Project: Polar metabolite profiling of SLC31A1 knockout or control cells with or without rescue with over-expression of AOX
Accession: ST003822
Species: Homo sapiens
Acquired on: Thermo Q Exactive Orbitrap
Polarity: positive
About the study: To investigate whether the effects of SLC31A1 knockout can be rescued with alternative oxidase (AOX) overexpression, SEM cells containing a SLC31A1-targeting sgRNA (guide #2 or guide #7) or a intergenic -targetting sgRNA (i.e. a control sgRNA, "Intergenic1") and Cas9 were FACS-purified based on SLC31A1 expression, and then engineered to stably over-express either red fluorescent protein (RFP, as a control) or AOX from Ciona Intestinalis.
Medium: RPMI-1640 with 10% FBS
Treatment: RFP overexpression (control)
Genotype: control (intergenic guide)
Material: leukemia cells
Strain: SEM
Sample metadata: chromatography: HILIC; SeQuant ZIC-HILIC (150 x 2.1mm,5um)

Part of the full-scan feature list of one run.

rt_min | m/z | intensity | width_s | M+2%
12.57 | 157.170 | 2.8e4 | 77 | -
12.60 | 363.055 | 2.3e5 | 15 | -
12.60 | 406.097 | 1.8e5 | 22 | -
12.60 | 385.037 | 1.2e5 | 15 | -
12.60 | 434.128 | 6.4e4 | 14 | -
12.60 | 377.031 | 5.9e4 | 15 | -
12.60 | 345.043 | 3.6e4 | 25 | -
12.60 | 568.148 | 3.0e4 | 11 | -
12.60 | 401.010 | 2.7e4 | 11 | -
12.62 | 551.125 | 7.1e4 | 20 | -
12.62 | 503.064 | 6.4e4 | 42 | -
12.62 | 405.026 | 4.5e4 | 11 | -
12.62 | 535.093 | 4.1e4 | 48 | -
12.62 | 461.053 | 2.9e4 | 26 | -
12.62 | 156.102 | 2.7e4 | 12 | -
12.62 | 510.107 | 2.7e4 | 14 | -
12.65 | 514.120 | 2.6e4 | 23 | -
12.67 | 396.076 | 6.9e4 | 15 | -
12.67 | 598.067 | 6.6e4 | 14 | -
12.67 | 499.092 | 2.5e4 | 37 | -
12.67 | 496.110 | 2.5e4 | 20 | -
12.70 | 530.116 | 3.1e4 | 51 | -
12.70 | 313.018 | 3.1e4 | 12 | -
12.70 | 348.055 | 2.6e4 | 18 | -
12.73 | 331.029 | 1.6e5 | 17 | -
12.73 | 394.096 | 9.0e4 | 18 | -
12.73 | 416.082 | 4.2e4 | 29 | -
12.73 | 128.034 | 2.6e4 | 294 | -
12.73 | 257.029 | 2.5e4 | 8 | -
12.75 | 386.995 | 1.1e5 | 15 | -
12.75 | 393.003 | 1.0e5 | 22 | -
12.75 | 387.053 | 3.5e4 | 35 | -
12.75 | 470.039 | 2.9e4 | 17 | -
12.78 | 473.052 | 2.5e4 | 99 | -
12.80 | 534.131 | 1.0e5 | 32 | -
12.80 | 600.140 | 5.4e4 | 59 | -
12.80 | 347.071 | 3.9e4 | 11 | -
12.80 | 158.118 | 2.6e4 | 302 | -
12.83 | 161.128 | 2.7e5 | 22 | -
12.83 | 144.102 | 1.0e5 | 22 | -
